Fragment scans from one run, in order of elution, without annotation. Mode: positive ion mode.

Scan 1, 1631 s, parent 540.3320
1. (59.049,747)
2. (144.058,862)
3. (200.108,788)
4. (327.820,912)
5. (447.513,999)
6. (451.240,899)

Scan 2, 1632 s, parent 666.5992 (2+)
1. (55.054,24)
2. (81.070,19)
3. (83.085,54)
4. (95.085,25)
5. (100.112,999)
6. (101.109,23)
7. (101.115,141)
8. (117.138,197)
9. (118.142,30)
10. (356.305,17)
11. (364.356,115)
12. (365.360,161)
13. (366.373,123)
14. (367.376,150)
15. (381.383,455)
16. (382.387,664)
17. (383.399,470)
18. (384.323,23)
19. (384.402,625)
20. (385.327,19)
21. (630.636,24)
22. (648.647,729)

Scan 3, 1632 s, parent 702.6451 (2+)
1. (105.070,368)
2. (106.073,69)
3. (109.101,35)
4. (117.070,196)
5. (118.073,43)
6. (122.096,54)
7. (131.085,256)
8. (132.089,65)
9. (145.101,88)
10. (159.116,50)
11. (187.148,43)
12. (201.163,41)
13. (355.299,132)
14. (356.301,155)
15. (358.310,107)
16. (367.299,34)
17. (368.304,55)
18. (384.325,775)
19. (385.329,999)
20. (401.352,367)
21. (402.355,433)
22. (666.601,132)

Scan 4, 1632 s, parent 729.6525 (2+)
1. (69.070,44)
2. (105.070,570)
3. (117.070,284)
4. (122.096,101)
5. (131.086,350)
6. (145.101,117)
7. (159.116,54)
8. (201.164,60)
9. (229.195,47)
10. (355.299,91)
11. (367.298,59)
12. (383.330,103)
13. (384.326,999)
14. (385.328,159)
15. (386.341,393)
16. (387.344,55)
17. (401.352,437)
18. (402.355,63)
19. (403.367,110)
20. (412.357,698)
21. (429.385,267)
22. (693.625,68)

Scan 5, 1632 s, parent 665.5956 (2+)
1. (55.054,22)
2. (83.085,59)
3. (95.085,22)
4. (97.101,10)
5. (100.112,908)
6. (105.070,18)
7. (109.101,13)
8. (117.138,227)
9. (131.085,11)
10. (178.191,10)
11. (255.373,11)
12. (364.357,279)
13. (366.372,237)
14. (381.383,999)
15. (383.399,977)
16. (384.325,36)
17. (647.644,671)
18. (656.529,11)

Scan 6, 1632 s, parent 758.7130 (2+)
1. (58.065,133)
2. (74.096,999)
3. (91.997,41)
4. (105.070,353)
5. (117.070,88)
6. (122.096,35)
7. (131.085,110)
8. (145.101,47)
9. (174.424,34)
10. (190.886,32)
11. (194.707,32)
12. (195.059,31)
13. (243.696,34)
14. (330.850,35)
15. (355.299,58)
16. (384.325,653)
17. (386.340,123)
18. (401.352,289)
19. (412.355,43)
20. (414.372,567)
21. (431.398,98)
22. (455.843,35)

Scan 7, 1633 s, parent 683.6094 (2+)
1. (83.085,62)
2. (100.112,557)
3. (101.115,185)
4. (105.070,365)
5. (117.070,193)
6. (117.139,109)
7. (122.096,53)
8. (131.085,217)
9. (143.085,49)
10. (145.101,100)
11. (355.299,145)
12. (364.357,87)
13. (365.360,173)
14. (366.364,102)
15. (367.300,52)
16. (381.383,369)
17. (382.386,731)
18. (383.390,472)
19. (384.326,999)
20. (386.343,49)
21. (401.353,343)
22. (647.635,814)

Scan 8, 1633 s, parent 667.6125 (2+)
1. (81.070,49)
2. (100.112,466)
3. (101.115,156)
4. (105.070,869)
5. (117.070,119)
6. (117.139,119)
7. (122.096,81)
8. (131.085,124)
9. (145.101,76)
10. (355.300,48)
11. (364.358,51)
12. (366.367,86)
13. (367.375,97)
14. (381.384,102)
15. (382.386,306)
16. (383.394,268)
17. (384.326,468)
18. (384.401,290)
19. (385.405,228)
20. (386.341,999)
21. (401.350,47)
22. (649.650,410)

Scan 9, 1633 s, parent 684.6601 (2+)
1. (100.112,275)
2. (101.115,146)
3. (105.070,580)
4. (106.073,73)
5. (117.070,328)
6. (122.096,70)
7. (131.085,328)
8. (132.089,108)
9. (145.101,121)
10. (355.299,112)
11. (356.302,138)
12. (366.363,73)
13. (381.383,133)
14. (382.387,359)
15. (383.389,381)
16. (384.325,797)
17. (384.392,146)
18. (385.329,999)
19. (386.342,200)
20. (401.352,205)
21. (402.355,323)
22. (648.641,421)

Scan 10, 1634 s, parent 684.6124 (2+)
1. (91.998,55)
2. (100.112,188)
3. (101.115,90)
4. (105.070,432)
5. (106.073,60)
6. (117.070,215)
7. (131.085,214)
8. (132.089,59)
9. (145.101,96)
10. (355.299,109)
11. (356.302,105)
12. (365.360,77)
13. (381.384,99)
14. (382.386,261)
15. (383.391,302)
16. (384.325,691)
17. (384.393,120)
18. (385.329,999)
19. (386.341,176)
20. (401.351,187)
21. (402.354,226)
22. (648.639,361)

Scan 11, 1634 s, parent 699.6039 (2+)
1. (92.811,44)
2. (105.000,59)
3. (105.070,843)
4. (109.101,54)
5. (117.070,186)
6. (120.080,48)
7. (122.096,157)
8. (131.085,227)
9. (143.085,43)
10. (145.101,85)
11. (157.101,57)
12. (201.164,44)
13. (355.299,142)
14. (365.283,58)
15. (382.310,277)
16. (384.325,999)
17. (399.338,262)
18. (400.361,236)
19. (401.352,346)
20. (417.345,174)
21. (663.578,117)
22. (681.589,52)

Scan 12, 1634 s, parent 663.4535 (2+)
1. (57.070,79)
2. (68.108,25)
3. (77.221,26)
4. (83.085,26)
5. (100.112,328)
6. (117.139,67)
7. (125.975,26)
8. (128.176,27)
9. (160.384,28)
10. (235.085,27)
11. (268.759,28)
12. (327.079,65)
13. (364.357,111)
14. (381.383,557)
15. (383.140,168)
16. (439.202,538)
17. (495.266,999)
18. (551.328,328)
19. (553.369,38)
20. (605.802,30)
21. (607.386,107)
22. (645.628,225)

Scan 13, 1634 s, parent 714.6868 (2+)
1. (58.065,42)
2. (105.070,672)
3. (106.073,69)
4. (117.070,43)
5. (122.096,76)
6. (131.085,73)
7. (145.101,59)
8. (358.310,50)
9. (384.325,170)
10. (385.329,138)
11. (386.341,999)
12. (387.345,45)
13. (401.354,46)
14. (402.354,51)
15. (403.367,153)
16. (414.371,231)
17. (415.376,296)
18. (431.398,35)
19. (432.402,35)
20. (639.577,25)
21. (698.058,29)
22. (733.175,24)

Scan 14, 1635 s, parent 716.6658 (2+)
1. (59.049,24)
2. (60.081,24)
3. (91.998,39)
4. (95.085,25)
5. (105.070,539)
6. (117.070,88)
7. (122.096,85)
8. (131.085,109)
9. (143.085,23)
10. (145.101,57)
11. (157.100,29)
12. (355.298,80)
13. (358.310,159)
14. (367.301,42)
15. (372.324,42)
16. (384.326,664)
17. (386.341,999)
18. (387.344,59)
19. (401.352,296)
20. (403.369,201)
21. (557.779,26)
22. (667.610,59)

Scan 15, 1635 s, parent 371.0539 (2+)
1. (57.070,42)
2. (71.086,60)
3. (73.047,18)
4. (91.057,20)
5. (91.991,23)
6. (101.060,115)
7. (111.044,144)
8. (116.968,443)
9. (118.983,27)
10. (129.054,215)
11. (134.978,17)
12. (147.065,110)
13. (159.015,40)
14. (184.856,31)
15. (192.898,23)
16. (195.036,999)
17. (268.950,83)
18. (285.009,24)
19. (310.997,63)
20. (325.328,20)
21. (329.006,53)
22. (329.155,26)

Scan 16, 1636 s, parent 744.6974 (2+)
1. (59.049,32)
2. (59.061,91)
3. (60.056,72)
4. (60.081,170)
5. (105.070,496)
6. (117.070,109)
7. (120.080,30)
8. (122.096,79)
9. (131.085,134)
10. (145.101,36)
11. (355.301,97)
12. (382.309,37)
13. (384.326,682)
14. (386.341,999)
15. (399.337,48)
16. (400.359,51)
17. (401.352,338)
18. (403.367,253)
19. (414.372,31)
20. (417.344,32)
21. (663.580,36)
22. (667.612,87)

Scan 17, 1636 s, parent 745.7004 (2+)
1. (60.056,60)
2. (60.081,111)
3. (95.085,36)
4. (105.070,359)
5. (106.073,53)
6. (117.070,114)
7. (122.096,70)
8. (131.086,157)
9. (145.101,51)
10. (355.297,126)
11. (367.300,55)
12. (384.325,999)
13. (385.329,294)
14. (386.341,268)
15. (387.345,407)
16. (401.352,617)
17. (401.990,33)
18. (402.355,126)
19. (403.369,74)
20. (404.370,119)
21. (665.595,170)
22. (668.610,57)

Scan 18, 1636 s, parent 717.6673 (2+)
1. (105.070,999)
2. (106.074,53)
3. (117.070,156)
4. (122.096,195)
5. (131.085,242)
6. (145.101,86)
7. (159.117,55)
8. (355.299,129)
9. (372.325,194)
10. (382.309,181)
11. (384.326,872)
12. (385.330,235)
13. (386.342,248)
14. (387.345,326)
15. (399.337,209)
16. (400.321,118)
17. (401.351,391)
18. (402.354,87)
19. (404.372,87)
20. (417.347,253)
21. (663.579,93)
22. (681.590,67)

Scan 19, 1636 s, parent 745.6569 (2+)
1. (59.060,60)
2. (60.081,102)
3. (105.070,392)
4. (117.070,122)
5. (122.096,63)
6. (131.085,176)
7. (145.101,52)
8. (173.132,45)
9. (201.163,44)
10. (355.299,145)
11. (356.302,47)
12. (367.298,64)
13. (384.326,999)
14. (385.329,341)
15. (386.341,344)
16. (387.345,397)
17. (401.352,570)
18. (402.355,164)
19. (403.366,92)
20. (404.373,137)
21. (665.593,188)
22. (668.614,101)

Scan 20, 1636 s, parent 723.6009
1. (59.049,53)
2. (59.061,51)
3. (128.003,18)
4. (129.059,19)
5. (645.683,24)
6. (723.599,999)

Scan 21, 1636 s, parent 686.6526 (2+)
1. (81.070,29)
2. (95.085,23)
3. (105.070,721)
4. (106.073,157)
5. (117.070,111)
6. (118.073,24)
7. (122.096,82)
8. (131.085,101)
9. (132.089,47)
10. (145.101,53)
11. (355.298,63)
12. (356.301,70)
13. (368.301,32)
14. (384.325,428)
15. (385.329,584)
16. (386.341,830)
17. (387.344,999)
18. (401.351,126)
19. (402.355,181)
20. (403.367,147)
21. (404.371,181)
22. (668.611,49)

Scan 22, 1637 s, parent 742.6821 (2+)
1. (58.065,886)
2. (69.070,77)
3. (72.918,63)
4. (74.096,239)
5. (105.070,409)
6. (122.097,82)
7. (131.086,102)
8. (193.631,70)
9. (284.047,68)
10. (355.299,97)
11. (381.384,74)
12. (384.325,671)
13. (386.341,999)
14. (401.351,255)
15. (403.366,226)
16. (414.371,101)
17. (667.600,84)

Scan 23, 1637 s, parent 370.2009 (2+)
1. (70.065,17)
2. (84.081,96)
3. (86.060,44)
4. (96.080,16)
5. (107.049,25)
6. (112.075,14)
7. (114.092,17)
8. (119.049,18)
9. (126.091,23)
10. (131.049,20)
11. (133.065,28)
12. (170.041,14)
13. (198.185,36)
14. (199.189,42)
15. (222.112,29)
16. (310.144,14)
17. (324.326,24)
18. (325.329,99)
19. (328.154,113)
20. (352.190,28)
21. (370.201,999)
22. (392.624,13)

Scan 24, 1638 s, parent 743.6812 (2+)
1. (51.676,78)
2. (58.065,511)
3. (59.061,999)
4. (65.233,83)
5. (74.096,85)
6. (95.316,102)
7. (105.070,377)
8. (155.843,98)
9. (195.523,88)
10. (206.908,118)
11. (270.576,116)
12. (384.325,295)
13. (385.328,248)
14. (386.339,250)
15. (387.344,417)
16. (402.356,124)
17. (415.373,111)
18. (445.032,111)
19. (505.341,102)
20. (549.678,119)

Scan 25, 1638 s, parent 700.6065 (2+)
1. (105.070,999)
2. (106.073,106)
3. (117.070,166)
4. (122.096,226)
5. (131.085,235)
6. (143.016,152)
7. (169.102,79)
8. (228.227,77)
9. (352.342,75)
10. (358.310,88)
11. (382.308,158)
12. (383.312,104)
13. (384.326,459)
14. (385.329,521)
15. (386.342,611)
16. (399.337,123)
17. (400.356,121)
18. (401.357,207)
19. (402.356,189)
20. (403.366,126)
21. (419.459,75)
22. (664.577,93)

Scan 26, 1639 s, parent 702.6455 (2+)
1. (95.085,31)
2. (105.070,337)
3. (106.073,77)
4. (117.070,186)
5. (118.073,48)
6. (122.096,57)
7. (131.085,228)
8. (132.089,62)
9. (143.085,33)
10. (145.101,87)
11. (159.116,36)
12. (201.164,30)
13. (355.299,106)
14. (356.302,156)
15. (358.310,123)
16. (367.298,50)
17. (368.302,42)
18. (384.325,770)
19. (385.329,999)
20. (401.352,376)
21. (402.355,406)
22. (666.601,136)

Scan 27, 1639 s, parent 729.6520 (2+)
1. (91.998,62)
2. (95.086,57)
3. (105.070,515)
4. (117.070,265)
5. (122.096,88)
6. (131.085,342)
7. (145.101,116)
8. (187.148,71)
9. (201.163,65)
10. (355.299,153)
11. (383.329,120)
12. (384.325,999)
13. (385.330,183)
14. (386.341,403)
15. (387.345,59)
16. (395.330,55)
17. (401.351,472)
18. (402.354,76)
19. (403.367,65)
20. (412.356,681)
21. (429.383,235)
22. (693.623,80)

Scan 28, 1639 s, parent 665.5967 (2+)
1. (55.054,13)
2. (67.054,11)
3. (81.743,11)
4. (83.085,51)
5. (100.112,955)
6. (105.070,14)
7. (109.101,11)
8. (117.069,14)
9. (117.138,188)
10. (131.085,11)
11. (205.004,12)
12. (294.277,11)
13. (364.356,250)
14. (366.372,221)
15. (372.393,11)
16. (381.383,976)
17. (383.399,999)
18. (384.324,55)
19. (401.352,13)
20. (533.574,12)
21. (629.628,12)
22. (647.644,667)

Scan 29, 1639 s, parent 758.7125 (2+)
1. (57.837,30)
2. (58.065,140)
3. (58.717,29)
4. (74.096,999)
5. (105.070,353)
6. (117.070,60)
7. (122.096,64)
8. (131.085,86)
9. (142.092,36)
10. (143.084,39)
11. (190.310,34)
12. (309.233,33)
13. (355.299,67)
14. (384.326,482)
15. (386.339,158)
16. (401.353,267)
17. (410.082,41)
18. (414.372,507)
19. (431.397,140)
20. (649.115,37)
21. (665.597,52)
22. (695.643,53)

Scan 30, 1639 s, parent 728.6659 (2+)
1. (95.085,54)
2. (100.112,54)
3. (105.070,317)
4. (117.070,116)
5. (122.096,58)
6. (131.076,49)
7. (131.085,204)
8. (145.101,72)
9. (215.406,57)
10. (325.290,48)
11. (354.823,52)
12. (355.299,154)
13. (367.299,67)
14. (382.385,82)
15. (383.389,49)
16. (384.325,999)
17. (385.329,58)
18. (386.341,379)
19. (401.352,479)
20. (403.365,70)
21. (647.632,93)
22. (665.598,59)

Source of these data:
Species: Homo sapiens
Acquired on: Thermo Q Exactive Orbitrap
Material: lung cancer cells
Method: reversed phase C30, positive mode
Genotype: wild type
Strain: A549
Time: 24 hours
This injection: chromatography: Reversed phase; Phenomenex Kinetex C18 (150 x 2.1mm,2.6um)
Study: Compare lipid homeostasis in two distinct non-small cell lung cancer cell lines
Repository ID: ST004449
